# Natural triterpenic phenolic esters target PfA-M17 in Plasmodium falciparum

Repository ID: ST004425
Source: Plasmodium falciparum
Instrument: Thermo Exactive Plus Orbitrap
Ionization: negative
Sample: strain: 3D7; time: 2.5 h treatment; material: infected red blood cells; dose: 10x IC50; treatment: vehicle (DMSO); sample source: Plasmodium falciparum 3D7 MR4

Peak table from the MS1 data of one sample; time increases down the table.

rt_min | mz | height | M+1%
21.11 | 713.577 | 5.2e5 | 43
21.12 | 755.660 | 1.6e6 | 47
21.12 | 475.390 | 2.2e6 | 24
21.13 | 384.274 | 4.0e6 | 23
21.13 | 324.253 | 7.8e5 | 24
21.13 | 380.279 | 7.2e5 | 24
21.13 | 519.397 | 5.0e5 | -
21.13 | 499.337 | 4.8e5 | -
21.13 | 474.394 | 4.6e5 | -
21.14 | 365.280 | 3.3e6 | 22
21.17 | 369.275 | 3.3e6 | 22
21.17 | 263.164 | 2.9e6 | 19
21.17 | 429.295 | 1.9e6 | 24
21.17 | 485.358 | 1.8e6 | 23
21.17 | 424.342 | 1.8e6 | 28
21.17 | 409.342 | 1.2e6 | 27
21.17 | 430.327 | 7.6e5 | 19
21.17 | 498.353 | 5.3e5 | -
21.17 | 444.343 | 5.0e5 | -
21.17 | 466.363 | 4.8e5 | -
21.18 | 470.366 | 1.4e6 | -
21.18 | 445.319 | 9.8e5 | 27
21.18 | 461.314 | 6.0e5 | -
21.18 | 311.222 | 5.5e5 | -
21.18 | 449.337 | 4.8e5 | -
21.18 | 376.321 | 4.4e5 | -
21.18 | 395.327 | 3.9e5 | -
21.19 | 413.337 | 2.2e6 | 24
21.19 | 384.253 | 1.0e6 | 27
21.19 | 761.578 | 9.7e5 | -
21.19 | 353.316 | 6.4e5 | 23
21.20 | 430.279 | 2.9e6 | 25
21.20 | 376.261 | 2.6e6 | 20
21.20 | 443.384 | 1.4e6 | 26
21.20 | 340.284 | 1.1e6 | 21
21.20 | 428.337 | 8.4e5 | 23
21.20 | 386.290 | 6.6e5 | 24
21.22 | 272.222 | 3.4e6 | 17
21.22 | 493.327 | 7.3e5 | 30
21.23 | 486.389 | 1.6e6 | 30
21.24 | 407.326 | 3.5e6 | 25
21.24 | 368.327 | 2.2e6 | 24
21.24 | 391.272 | 1.4e6 | 20
21.24 | 399.358 | 1.3e6 | -
21.24 | 443.303 | 1.3e6 | 31
21.24 | 495.378 | 6.1e5 | 28
21.24 | 378.336 | 5.2e5 | -
21.24 | 321.253 | 4.3e5 | -
21.24 | 468.378 | 4.0e5 | -
21.25 | 393.311 | 1.2e6 | 26
21.27 | 290.211 | 5.6e5 | -
21.28 | 368.279 | 9.9e5 | 24
21.28 | 470.358 | 6.5e5 | 23
21.28 | 469.399 | 5.9e5 | 30
21.28 | 342.264 | 5.6e5 | -
21.29 | 319.227 | 4.0e6 | 22
21.29 | 399.285 | 1.9e6 | 25
21.29 | 415.352 | 6.1e5 | -
21.30 | 465.332 | 3.9e6 | 27
21.30 | 406.301 | 5.9e5 | -
21.30 | 407.267 | 5.8e5 | -
21.30 | 344.279 | 3.9e5 | -
21.30 | 403.272 | 3.8e5 | -
21.31 | 425.301 | 3.2e6 | 25
21.31 | 431.311 | 2.0e6 | 24
21.31 | 404.304 | 1.9e6 | -
21.31 | 371.290 | 1.8e6 | 20
21.31 | 428.319 | 4.6e5 | 26
21.32 | 471.378 | 2.6e6 | 28
21.33 | 290.175 | 7.5e5 | -
21.34 | 469.435 | 2.7e6 | 30
21.34 | 542.452 | 3.9e5 | -
21.35 | 439.352 | 7.6e5 | 28
21.35 | 306.243 | 6.0e5 | 22
21.35 | 485.430 | 3.9e5 | -
21.36 | 526.457 | 2.5e6 | 34
21.36 | 474.394 | 1.4e6 | -
21.36 | 827.754 | 8.7e5 | 60
21.36 | 518.401 | 5.2e5 | -
21.36 | 821.707 | 3.9e5 | 51
21.37 | 674.180 | 3.4e6 | 43
21.37 | 632.170 | 1.6e6 | 41
21.37 | 646.186 | 1.4e6 | 42
21.37 | 412.317 | 1.2e6 | 23
21.37 | 519.397 | 1.1e6 | 24
21.37 | 837.701 | 8.3e5 | 46
21.37 | 373.261 | 6.4e5 | 23
21.37 | 339.199 | 5.1e5 | 24
21.38 | 423.321 | 4.2e6 | 27
21.38 | 346.239 | 1.5e6 | 15
21.39 | 495.342 | 1.8e6 | 29
21.39 | 507.378 | 4.7e5 | 28
21.41 | 424.352 | 4.6e5 | 29
21.42 | 769.675 | 2.9e6 | 50
21.42 | 401.337 | 1.3e6 | 25
21.42 | 640.524 | 1.3e6 | 36
21.42 | 405.311 | 6.0e5 | 28
21.43 | 411.358 | 3.0e6 | 24
21.44 | 399.321 | 2.5e6 | 25
21.44 | 356.294 | 4.8e5 | -
21.44 | 710.566 | 4.0e5 | 39
21.44 | 445.326 | 1.0e6 | 27
21.44 | 497.394 | 4.5e5 | -
21.45 | 582.446 | 3.6e6 | 38
21.45 | 473.321 | 1.1e6 | 28
21.45 | 339.300 | 1.0e6 | 24
21.45 | 481.363 | 9.7e5 | 31
21.45 | 418.290 | 9.1e5 | -
21.45 | 297.253 | 7.2e5 | 21
21.45 | 515.404 | 5.8e5 | 34
21.45 | 711.597 | 5.7e5 | 39
21.45 | 529.383 | 5.1e5 | 42
21.45 | 459.342 | 5.0e5 | -
21.45 | 492.404 | 4.3e5 | -
21.45 | 360.274 | 4.0e5 | -
21.46 | 642.540 | 6.1e5 | 37
21.46 | 777.608 | 4.0e5 | 44
21.47 | 286.237 | 1.2e6 | 17
21.47 | 349.248 | 4.2e5 | -
21.48 | 415.331 | 9.0e5 | 24
21.49 | 295.238 | 4.3e5 | -
21.50 | 383.290 | 1.0e6 | 23
21.50 | 423.358 | 8.0e5 | 23
21.50 | 346.259 | 6.9e5 | -
21.51 | 839.753 | 7.9e5 | 56
21.51 | 386.290 | 7.1e5 | 22
21.51 | 851.753 | 5.8e5 | 51
21.51 | 459.334 | 5.0e5 | -
21.52 | 855.784 | 3.5e6 | 52
21.53 | 488.410 | 3.3e6 | -
21.53 | 533.412 | 1.9e6 | 27
21.53 | 532.416 | 8.9e5 | -
21.53 | 503.422 | 6.3e5 | 25
21.54 | 447.334 | 7.8e5 | 27
21.54 | 471.342 | 7.4e5 | 27
21.54 | 441.404 | 4.6e5 | 23
21.55 | 427.406 | 5.1e5 | -
21.55 | 370.258 | 4.9e5 | -
21.56 | 397.342 | 7.4e5 | 24
21.56 | 460.353 | 4.4e5 | -
21.57 | 373.269 | 1.2e6 | 17
21.57 | 272.222 | 1.2e6 | 15
21.58 | 338.269 | 1.0e6 | 23
21.58 | 266.211 | 7.0e5 | 16
21.59 | 481.399 | 2.6e6 | 29
21.59 | 384.253 | 8.6e5 | 28
21.59 | 379.295 | 8.0e5 | 23
21.59 | 337.285 | 1.9e6 | 22
21.62 | 459.306 | 4.9e5 | 24
21.63 | 378.336 | 1.9e6 | 25
21.63 | 474.394 | 1.1e6 | -
21.63 | 519.397 | 1.0e6 | 26
21.63 | 435.321 | 7.8e5 | 29
21.63 | 462.369 | 5.5e5 | 25
21.63 | 518.401 | 4.7e5 | -
21.63 | 827.754 | 4.3e5 | 60
21.63 | 414.313 | 4.2e5 | -
21.63 | 372.311 | 4.0e5 | -
21.64 | 428.311 | 4.1e6 | 22
21.64 | 423.358 | 1.1e6 | 29
21.64 | 459.334 | 7.0e5 | 26
21.65 | 455.420 | 1.8e6 | 29
21.66 | 444.334 | 4.2e5 | -
21.66 | 269.248 | 4.2e5 | -
21.67 | 324.253 | 2.4e6 | 21
21.67 | 468.379 | 1.4e6 | 30
21.67 | 408.358 | 5.5e5 | -
21.67 | 441.368 | 4.2e5 | 27
21.68 | 357.311 | 3.5e6 | 20
21.68 | 417.332 | 1.4e6 | 25
21.68 | 442.363 | 7.4e5 | 30
21.68 | 427.316 | 5.8e5 | -
21.69 | 334.238 | 1.8e6 | 21
21.71 | 385.342 | 2.1e6 | 23
21.73 | 365.280 | 4.2e5 | 22
21.75 | 359.290 | 2.7e6 | -
21.75 | 299.269 | 1.5e6 | 18
21.75 | 385.306 | 1.1e6 | 22
21.75 | 382.295 | 8.9e5 | 22
21.75 | 422.338 | 4.1e5 | 28
21.76 | 426.333 | 5.8e5 | 24
21.76 | 343.295 | 5.5e5 | 20
21.77 | 397.342 | 9.5e5 | 24
21.77 | 484.374 | 9.3e5 | 28
21.77 | 537.389 | 4.4e5 | 28
21.78 | 521.394 | 1.6e6 | 32
21.78 | 354.264 | 8.0e5 | 20
21.78 | 360.294 | 5.4e5 | -
21.78 | 528.473 | 8.7e5 | 33
21.80 | 469.399 | 1.0e6 | 30
21.80 | 386.290 | 5.3e5 | 22
21.81 | 406.343 | 1.0e6 | 26
21.81 | 434.289 | 4.5e5 | 29
21.83 | 543.294 | 4.0e5 | 37
21.84 | 485.358 | 2.3e6 | 30
21.84 | 455.347 | 1.1e6 | 27
21.85 | 397.378 | 4.3e5 | 28
21.86 | 457.399 | 1.1e6 | 29
21.87 | 415.353 | 3.8e6 | 25
21.87 | 483.379 | 1.7e6 | 28
21.87 | 317.211 | 8.4e5 | -
21.87 | 498.353 | 8.2e5 | 26
21.87 | 853.732 | 4.3e5 | 53
21.88 | 338.269 | 4.5e5 | -
21.90 | 488.410 | 3.9e6 | -
21.90 | 533.412 | 2.3e6 | 26
21.90 | 765.680 | 2.2e6 | 46
21.90 | 432.382 | 1.5e6 | 27
21.90 | 532.416 | 1.2e6 | -
21.90 | 503.422 | 6.4e5 | 29
21.90 | 380.279 | 5.3e5 | 30
21.90 | 654.540 | 4.7e5 | 30
21.90 | 509.392 | 3.8e5 | -
21.91 | 463.365 | 4.7e5 | 28
21.91 | 484.410 | 4.7e5 | 31
21.91 | 387.322 | 4.6e5 | -
21.91 | 849.774 | 4.4e5 | 57
21.91 | 373.261 | 4.4e5 | -
21.91 | 439.388 | 4.3e5 | 28
21.91 | 656.556 | 4.2e5 | 32
21.92 | 783.691 | 2.4e6 | 49
21.93 | 481.399 | 2.2e6 | 31
21.93 | 445.326 | 7.3e5 | 26
21.93 | 582.446 | 6.0e5 | -
21.94 | 391.272 | 3.6e6 | 22
21.95 | 449.337 | 1.2e6 | 28
21.95 | 806.732 | 9.7e5 | 57
21.95 | 443.347 | 6.8e5 | 22
21.96 | 455.420 | 7.5e5 | 27
21.96 | 318.243 | 4.7e5 | 21
21.96 | 340.284 | 4.3e5 | 22
21.96 | 369.311 | 4.1e5 | 24
21.97 | 378.336 | 3.2e6 | 25
21.97 | 370.259 | 9.6e5 | 22
21.97 | 429.331 | 7.3e5 | 28
21.97 | 414.285 | 4.6e5 | 25
21.97 | 405.288 | 4.6e5 | -
21.98 | 414.313 | 1.3e6 | -
21.98 | 497.394 | 9.2e5 | 29
21.98 | 528.271 | 5.9e5 | 26
21.98 | 466.388 | 4.9e5 | 30
21.99 | 568.504 | 1.2e6 | 36
21.99 | 386.269 | 5.6e5 | 23
21.99 | 444.342 | 5.4e5 | 23
22.00 | 337.285 | 1.5e6 | 24
22.00 | 466.363 | 1.1e6 | 26
22.01 | 427.317 | 5.6e5 | 22
22.02 | 277.216 | 4.1e5 | -
22.03 | 373.306 | 5.3e5 | 22
22.03 | 385.342 | 5.2e5 | 28
22.06 | 441.404 | 4.2e5 | 32
22.07 | 299.201 | 5.7e5 | 25
22.07 | 468.379 | 4.1e5 | 28
22.09 | 469.399 | 5.3e5 | 28
22.09 | 351.301 | 5.0e5 | 23
22.10 | 387.322 | 8.5e5 | -
22.10 | 458.351 | 4.2e5 | -
22.11 | 326.269 | 6.6e5 | 21
22.12 | 454.353 | 4.5e5 | 27
22.12 | 495.342 | 3.9e5 | 30
22.13 | 482.394 | 5.9e5 | 30
22.14 | 396.347 | 1.7e6 | 25
22.15 | 469.436 | 1.0e6 | 30
22.15 | 526.457 | 7.7e5 | 33
22.15 | 393.348 | 5.7e5 | 28
22.19 | 415.353 | 4.2e5 | 26
22.20 | 372.253 | 8.5e5 | 24
22.20 | 357.311 | 1.0e6 | 23
22.20 | 341.280 | 4.3e5 | 22
22.21 | 436.389 | 4.1e5 | 29
22.26 | 448.306 | 2.2e6 | 27
22.26 | 388.285 | 4.4e5 | 27
22.33 | 468.332 | 8.9e5 | 28
22.33 | 253.216 | 6.1e5 | 16
22.33 | 489.276 | 4.5e5 | 28
22.37 | 471.378 | 2.9e6 | 27
22.37 | 339.300 | 1.2e6 | 20
22.38 | 386.290 | 4.1e5 | 26
22.39 | 447.334 | 2.9e6 | 25
22.39 | 323.269 | 1.4e6 | 19
22.39 | 466.363 | 9.2e5 | 26
22.39 | 445.319 | 8.7e5 | 24
22.39 | 283.238 | 8.0e5 | 18
22.39 | 469.399 | 7.5e5 | 26
22.39 | 638.509 | 5.0e5 | 37
22.39 | 328.285 | 4.2e5 | 20
22.40 | 469.363 | 3.0e6 | 29
22.40 | 470.431 | 5.2e5 | 28
22.40 | 409.342 | 4.8e5 | 26
22.42 | 400.305 | 3.0e6 | 24
22.43 | 426.321 | 5.8e5 | 27
